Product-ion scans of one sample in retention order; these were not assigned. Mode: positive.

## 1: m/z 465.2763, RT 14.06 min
(91.0787,5),
(95.0850,6),
(97.0995,13),
(111.1170,8),
(121.1041,6),
(137.1290,6),
(145.0292,6),
(177.0554,100),
(178.0553,10),
(194.0462,5),
(195.0651,44),
(217.1992,16),
(253.2157,14)

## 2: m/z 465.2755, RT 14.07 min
(83.0906,9),
(97.1015,13),
(111.1163,7),
(121.1087,8),
(133.1137,6),
(135.1148,8),
(149.1295,6),
(165.1251,7),
(177.0542,100),
(179.1388,7),
(195.0660,41),
(217.1979,13),
(235.2078,12),
(253.2198,12)

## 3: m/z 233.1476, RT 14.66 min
(69.0388,6),
(79.0509,10),
(81.0670,9),
(91.0550,10),
(95.0138,100),
(96.0154,17),
(96.0518,5),
(105.0675,11),
(117.0694,15),
(119.0835,8),
(131.0863,22),
(142.0774,10),
(145.1027,14),
(160.0791,6)

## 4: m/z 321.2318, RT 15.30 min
(81.0687,72),
(95.0854,100),
(97.1016,34),
(107.0851,50),
(109.1007,59),
(121.1004,66),
(123.1169,34),
(135.0811,41),
(135.1158,40),
(147.1159,44),
(149.1303,53),
(159.1172,45),
(161.1344,43),
(187.1486,35)

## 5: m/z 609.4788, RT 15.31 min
(95.0881,16),
(109.0995,20),
(119.0847,8),
(121.1023,17),
(135.1189,10),
(149.1314,34),
(159.1161,8),
(163.1478,17),
(285.2201,8),
(291.2299,23),
(303.2326,18),
(305.2466,100),
(306.2590,21),
(592.4867,8)

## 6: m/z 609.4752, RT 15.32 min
(81.0687,14),
(95.0868,16),
(109.0999,14),
(119.0872,9),
(121.0995,26),
(149.1319,30),
(163.1472,17),
(223.1703,10),
(285.2209,12),
(289.2172,10),
(291.2322,19),
(303.2339,23),
(305.2486,100),
(306.2488,18)

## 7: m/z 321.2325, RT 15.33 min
(81.0699,79),
(95.0857,100),
(97.1014,42),
(107.0851,65),
(109.1014,50),
(119.0853,46),
(121.1003,59),
(135.0804,47),
(147.1166,51),
(149.1326,48),
(159.1164,43),
(161.1318,53),
(257.2258,41),
(275.2366,48)

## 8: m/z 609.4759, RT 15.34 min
(81.0705,10),
(95.0871,10),
(109.1010,10),
(119.0845,10),
(121.1019,18),
(149.1321,34),
(163.1472,22),
(285.2217,14),
(289.2171,10),
(291.2312,15),
(303.2332,20),
(305.2482,100),
(306.2528,17),
(609.4813,45)

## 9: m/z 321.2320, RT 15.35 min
(81.0697,100),
(95.0859,90),
(107.0857,65),
(109.1014,68),
(119.0853,56),
(121.1011,53),
(123.1164,51),
(133.1002,43),
(135.0809,56),
(147.1171,56),
(149.1329,60),
(159.1167,47),
(161.1309,69),
(257.2256,50)

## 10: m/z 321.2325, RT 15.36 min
(81.0701,96),
(95.0864,100),
(97.1017,51),
(107.0866,69),
(109.1010,75),
(121.1007,67),
(135.0803,54),
(135.1161,48),
(147.1167,66),
(149.1324,64),
(159.1170,50),
(161.1324,56),
(257.2266,52),
(275.2371,48)

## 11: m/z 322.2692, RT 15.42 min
(81.0703,82),
(95.0866,100),
(97.1008,54),
(107.0857,70),
(109.1022,58),
(119.0853,58),
(121.1009,89),
(123.1157,56),
(135.0784,74),
(135.1154,50),
(147.1172,64),
(149.1316,82),
(159.1167,57),
(161.1341,63)

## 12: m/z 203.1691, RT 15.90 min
(67.0526,20),
(79.0549,17),
(81.0695,28),
(91.0534,50),
(93.0689,28),
(95.0851,30),
(105.0699,100),
(107.0859,19),
(109.1020,29),
(119.0863,61),
(121.1018,17),
(133.1003,43),
(147.1165,51),
(161.1320,23)

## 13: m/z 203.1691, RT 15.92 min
(67.0555,14),
(79.0542,16),
(81.0701,24),
(91.0553,35),
(93.0707,15),
(95.0854,31),
(105.0696,100),
(107.0873,11),
(109.1013,16),
(119.0851,52),
(133.1017,33),
(145.0999,11),
(147.1165,49),
(161.1328,16)

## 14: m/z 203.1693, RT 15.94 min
(67.0542,18),
(79.0548,20),
(81.0701,26),
(91.0544,41),
(93.0702,18),
(95.0857,28),
(105.0700,100),
(106.0749,11),
(107.0860,14),
(109.1010,19),
(119.0859,45),
(133.1017,41),
(147.1169,53),
(161.1342,14)

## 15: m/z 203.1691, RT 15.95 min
(67.0549,16),
(79.0541,18),
(81.0702,23),
(91.0548,36),
(93.0697,19),
(95.0862,25),
(105.0699,100),
(107.0868,14),
(109.1028,14),
(119.0859,49),
(133.1015,39),
(145.1017,11),
(147.1177,58),
(161.1322,16)

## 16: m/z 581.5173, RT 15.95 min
(81.0699,41),
(95.0868,21),
(109.1027,39),
(121.0999,39),
(123.1146,19),
(135.1186,26),
(149.1326,60),
(159.1189,36),
(163.1495,72),
(189.1623,21),
(277.2580,25),
(289.2504,40),
(291.2696,100),
(292.2777,19)

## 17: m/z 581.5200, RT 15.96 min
(81.0704,37),
(95.0869,31),
(109.1012,51),
(121.1015,38),
(123.1159,30),
(149.1329,65),
(159.1173,48),
(163.1486,64),
(177.1626,26),
(271.2430,40),
(277.2538,28),
(289.2544,58),
(291.2685,100),
(292.2745,28)

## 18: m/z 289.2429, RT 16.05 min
(69.0704,32),
(81.0701,60),
(83.0848,15),
(93.0698,47),
(95.0857,38),
(105.0705,14),
(107.0870,65),
(109.1008,28),
(121.1011,100),
(123.1145,16),
(135.1163,34),
(149.1325,57),
(163.1497,46),
(177.1652,12)

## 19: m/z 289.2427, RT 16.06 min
(69.0715,18),
(79.0527,21),
(81.0692,89),
(93.0695,56),
(95.0855,75),
(107.0860,72),
(109.1023,40),
(119.0848,14),
(121.1016,100),
(123.1163,18),
(135.1166,35),
(147.1162,17),
(149.1331,55),
(163.1463,50)

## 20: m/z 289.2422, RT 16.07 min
(69.0687,21),
(79.0535,14),
(81.0701,47),
(93.0697,50),
(95.0872,45),
(107.0874,44),
(109.1013,27),
(119.0853,17),
(121.1020,100),
(123.1157,23),
(135.1149,24),
(147.1157,14),
(149.1364,39),
(163.1460,24)

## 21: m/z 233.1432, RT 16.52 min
(81.0687,15),
(93.0697,8),
(95.0132,100),
(96.0140,10),
(105.0734,14),
(107.0861,10),
(109.0654,24),
(119.1033,8),
(131.0824,12),
(145.1037,8),
(158.1048,8),
(159.1153,7),
(165.1298,9),
(177.0938,43)

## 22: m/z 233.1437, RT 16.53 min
(79.0540,6),
(81.0695,24),
(91.0563,7),
(95.0136,100),
(96.0166,6),
(97.0285,7),
(105.0688,6),
(109.0658,18),
(121.0983,4),
(131.0829,7),
(145.0990,10),
(157.0977,4),
(173.1020,4),
(177.0917,18)

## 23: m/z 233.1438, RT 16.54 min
(81.0319,4),
(81.0701,14),
(95.0135,100),
(95.0475,5),
(96.0160,6),
(105.0711,5),
(107.0480,4),
(109.0642,20),
(131.0871,5),
(145.1005,7),
(159.1139,4),
(173.0958,4),
(177.0912,24),
(178.0939,5)

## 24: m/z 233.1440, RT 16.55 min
(79.0530,4),
(81.0698,11),
(93.0713,4),
(95.0133,100),
(96.0172,6),
(97.0297,3),
(105.0696,6),
(107.0856,5),
(109.0648,21),
(131.0855,4),
(145.1027,4),
(157.0988,4),
(177.0902,25),
(178.0973,4)

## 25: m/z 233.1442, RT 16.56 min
(79.0544,4),
(81.0706,10),
(91.0542,5),
(93.0699,4),
(95.0132,100),
(96.0171,7),
(97.0274,4),
(105.0705,5),
(107.0868,4),
(109.0650,22),
(129.0692,3),
(131.0870,6),
(145.1010,6),
(177.0918,25)

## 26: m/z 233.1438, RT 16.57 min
(79.0547,4),
(81.0694,12),
(91.0550,4),
(95.0130,100),
(96.0168,5),
(97.0276,4),
(105.0702,6),
(107.0852,4),
(109.0653,19),
(131.0847,5),
(145.1020,6),
(157.0995,4),
(173.0958,5),
(177.0917,23)

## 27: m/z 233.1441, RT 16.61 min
(79.0545,4),
(81.0702,12),
(91.0542,5),
(95.0133,100),
(96.0168,5),
(97.0280,4),
(105.0697,5),
(107.0850,4),
(109.0652,20),
(131.0858,5),
(145.1011,7),
(157.1009,4),
(173.0948,4),
(177.0920,24)

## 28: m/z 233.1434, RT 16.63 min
(79.0553,4),
(81.0704,10),
(95.0132,100),
(96.0168,5),
(97.0296,4),
(105.0702,4),
(107.0851,3),
(109.0649,18),
(131.0860,5),
(145.1013,7),
(155.0844,3),
(157.1011,4),
(173.0957,4),
(177.0921,20)

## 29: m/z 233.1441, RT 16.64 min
(79.0551,5),
(81.0703,12),
(93.0702,3),
(95.0130,100),
(96.0170,4),
(97.0282,4),
(105.0704,6),
(107.0866,4),
(109.0653,19),
(129.0692,3),
(131.0847,6),
(145.1008,8),
(157.1027,4),
(177.0912,24)

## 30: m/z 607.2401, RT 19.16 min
(118.0871,52),
(231.1268,54),
(249.1599,48),
(305.2586,100),
(305.9660,49)

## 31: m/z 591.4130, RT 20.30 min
(111.1226,4),
(145.0612,4),
(165.1302,5),
(233.1560,5),
(251.1613,4),
(291.2679,6),
(411.3629,100),
(412.3680,38),
(413.3568,8),
(429.3645,10),
(522.0688,4),
(557.4853,4)

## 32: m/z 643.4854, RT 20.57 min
(149.1333,7),
(205.0868,36),
(219.0953,7),
(243.1727,7),
(275.2401,24),
(285.2217,28),
(286.2256,7),
(299.1992,11),
(303.2293,100),
(304.2317,18),
(305.2485,18),
(317.2101,21),
(321.2473,25),
(609.4734,14)

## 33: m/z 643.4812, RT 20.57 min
(177.1275,12),
(205.0846,21),
(257.2264,10),
(275.2338,25),
(275.2848,11),
(285.2224,25),
(293.2794,9),
(299.2012,18),
(303.2332,100),
(304.2365,26),
(305.2449,25),
(317.2113,23),
(321.2374,14),
(609.5078,11)

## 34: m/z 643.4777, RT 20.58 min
(205.0873,16),
(229.1622,8),
(257.2195,10),
(267.2136,7),
(275.2370,28),
(285.2233,20),
(287.2430,9),
(299.1995,17),
(303.2336,100),
(304.2379,35),
(305.2478,20),
(306.2477,8),
(317.2189,14),
(321.2415,24)

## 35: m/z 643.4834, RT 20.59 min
(205.0856,19),
(275.2401,16),
(285.2235,18),
(286.2255,7),
(287.2353,7),
(299.2013,10),
(303.2324,100),
(304.2351,19),
(305.2493,15),
(317.2143,12),
(321.2421,22),
(322.2463,7),
(607.4765,7),
(609.4932,7)

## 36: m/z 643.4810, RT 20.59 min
(205.0831,14),
(257.2300,8),
(275.2413,16),
(285.2235,21),
(286.2246,7),
(287.2405,15),
(299.2056,7),
(303.2324,100),
(304.2354,19),
(305.2455,18),
(317.2103,11),
(321.2430,25),
(322.2512,8),
(609.4816,6)

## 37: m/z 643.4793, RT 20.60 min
(205.0843,12),
(257.2254,9),
(275.2399,19),
(276.2410,7),
(285.2206,20),
(287.2372,8),
(299.2024,7),
(303.2332,100),
(304.2370,17),
(304.2962,6),
(305.2490,13),
(317.2160,9),
(321.2418,17),
(609.4836,7)

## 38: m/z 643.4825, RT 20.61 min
(161.1313,6),
(177.1266,7),
(205.0863,10),
(257.2253,7),
(275.2379,21),
(285.2234,21),
(287.2342,9),
(299.2000,10),
(303.2340,100),
(304.2401,20),
(305.2469,17),
(317.2143,10),
(321.2429,16),
(607.4829,6)

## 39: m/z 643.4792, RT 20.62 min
(177.1251,10),
(205.0880,14),
(257.2260,10),
(275.2361,21),
(285.2202,31),
(286.2278,7),
(287.2331,8),
(293.2861,7),
(299.1984,16),
(303.2336,100),
(304.2369,24),
(305.2472,23),
(317.2081,14),
(321.2466,19)

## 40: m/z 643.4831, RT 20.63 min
(177.1234,6),
(205.0868,10),
(257.2274,6),
(275.2393,15),
(285.2213,21),
(287.2400,10),
(299.2015,10),
(303.2340,100),
(304.2367,18),
(305.2468,17),
(306.2540,6),
(317.2119,17),
(321.2445,15),
(322.2448,7)

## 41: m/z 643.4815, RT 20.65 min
(163.1451,9),
(177.1290,9),
(205.0861,44),
(243.1793,8),
(275.2426,22),
(285.2238,35),
(287.2392,11),
(299.2021,20),
(303.2327,100),
(304.2342,19),
(305.2498,25),
(317.2124,13),
(321.2425,32),
(609.4844,12)

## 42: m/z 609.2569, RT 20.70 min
(99.0443,17),
(299.2101,11),
(413.3771,13),
(515.2325,11),
(531.2514,11),
(549.2900,12),
(550.2450,23),
(550.3118,11),
(557.6554,11),
(591.2672,100),
(592.2599,26),
(592.4671,11)

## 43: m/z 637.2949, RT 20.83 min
(159.1394,6),
(525.1804,16),
(526.1764,7),
(581.2441,100),
(582.2493,24),
(583.2607,13)

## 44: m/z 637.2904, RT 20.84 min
(299.1954,6),
(393.0799,12),
(399.7126,6),
(525.1871,7),
(553.3901,5),
(581.2399,100),
(581.3829,9),
(581.4917,6),
(582.2470,39),
(583.2612,14)

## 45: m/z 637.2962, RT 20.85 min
(189.1690,8),
(271.2052,5),
(283.2379,7),
(393.1035,9),
(525.1750,11),
(581.2432,100),
(582.2403,34),
(583.2452,10)

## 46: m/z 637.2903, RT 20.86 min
(369.1784,7),
(525.1801,18),
(581.2508,100),
(582.2422,44),
(583.2574,10),
(583.3149,7)

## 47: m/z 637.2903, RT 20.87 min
(233.1643,9),
(318.2553,7),
(393.0671,7),
(525.1758,18),
(526.1590,5),
(581.2404,100),
(582.2554,26),
(583.2437,16)

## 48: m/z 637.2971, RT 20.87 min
(147.0835,8),
(485.3611,6),
(525.1757,15),
(581.2411,100),
(582.2520,21),
(582.3195,14),
(604.5261,7)

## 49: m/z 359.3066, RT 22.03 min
(67.0547,17),
(71.0848,100),
(81.0700,49),
(83.0870,21),
(85.1010,72),
(95.0866,65),
(97.1012,29),
(99.1169,15),
(109.1026,40),
(111.1166,16),
(123.1188,9),
(267.2667,17),
(285.2805,13),
(341.3104,12)

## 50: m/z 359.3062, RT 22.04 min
(67.0554,14),
(69.0703,15),
(71.0857,100),
(81.0702,46),
(83.0852,42),
(85.1008,88),
(95.0855,59),
(97.1014,48),
(99.1158,14),
(109.1020,41),
(111.1189,13),
(123.1156,13),
(137.1365,11),
(267.2680,20)

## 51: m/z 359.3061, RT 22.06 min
(67.0528,22),
(69.0708,14),
(71.0849,100),
(81.0705,46),
(83.0846,29),
(85.1012,62),
(95.0866,87),
(97.1023,30),
(99.1199,14),
(109.1015,42),
(111.1173,16),
(123.1165,19),
(285.2827,11),
(341.3057,19)

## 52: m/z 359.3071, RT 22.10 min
(67.0539,21),
(69.0697,16),
(71.0856,100),
(81.0694,40),
(83.0849,32),
(85.1021,71),
(95.0866,79),
(97.1034,29),
(109.1007,43),
(111.1158,21),
(123.1162,25),
(267.2698,20),
(285.2791,13),
(341.3004,15)

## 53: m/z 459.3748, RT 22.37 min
(69.0678,4),
(81.0685,4),
(85.0641,6),
(93.0717,5),
(121.1015,11),
(141.1268,30),
(142.1283,9),
(149.1359,6),
(161.1328,6),
(163.1462,15),
(169.1230,100),
(170.1252,13),
(189.1643,5),
(273.2577,8)

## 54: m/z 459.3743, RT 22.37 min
(85.0679,7),
(93.0670,4),
(127.0758,4),
(135.1109,6),
(141.1271,47),
(149.1355,12),
(163.1500,14),
(164.1605,5),
(166.1308,4),
(169.1224,100),
(170.1284,15),
(187.1344,4),
(189.1619,5),
(273.2530,5)

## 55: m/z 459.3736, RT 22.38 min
(69.0697,7),
(81.0708,7),
(85.0655,8),
(95.0865,5),
(109.1022,7),
(113.0669,5),
(121.0996,5),
(141.1279,44),
(149.1331,7),
(161.1323,6),
(163.1472,11),
(169.1228,100),
(170.1279,14),
(189.1622,5)

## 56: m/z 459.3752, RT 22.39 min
(81.0685,4),
(85.0687,4),
(93.0725,4),
(95.0854,4),
(113.0587,5),
(141.1278,40),
(149.1341,11),
(163.1481,10),
(169.1221,100),
(170.1251,14),
(187.1330,5),
(189.1666,5),
(217.2132,4),
(273.2603,6)

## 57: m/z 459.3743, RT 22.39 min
(69.0709,5),
(81.0717,7),
(85.0664,8),
(95.0863,5),
(123.1142,5),
(141.1269,50),
(149.1279,9),
(161.1309,7),
(163.1477,13),
(169.1220,100),
(170.1287,14),
(177.1620,7),
(273.2538,5),
(273.2926,5)

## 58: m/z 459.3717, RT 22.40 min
(85.0649,11),
(95.0850,6),
(113.0585,4),
(121.0994,5),
(123.1245,4),
(141.1284,43),
(142.1294,5),
(149.1324,12),
(161.1328,5),
(163.1521,10),
(169.1225,100),
(170.1234,8),
(189.1660,4),
(273.2626,7)

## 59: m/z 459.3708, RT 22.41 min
(81.0690,8),
(85.0649,15),
(109.1005,4),
(113.0604,4),
(141.1292,29),
(142.1249,6),
(147.1121,4),
(149.1312,10),
(163.1460,9),
(169.1227,100),
(170.1255,9),
(189.1601,4),
(191.1807,6),
(273.3319,4)

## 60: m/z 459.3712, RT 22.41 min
(81.0695,6),
(85.0647,8),
(95.0856,7),
(121.1010,6),
(141.1282,62),
(142.1323,8),
(149.1333,13),
(150.1347,5),
(161.1297,5),
(163.1464,15),
(169.1241,100),
(170.1247,17),
(187.1247,5),
(273.2659,7)

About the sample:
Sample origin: Eremophila bowmanii
MS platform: micrOTOF-Q II
Sample: material: leaf extract; phylogenetic clade: h10; setting: eremean
Title: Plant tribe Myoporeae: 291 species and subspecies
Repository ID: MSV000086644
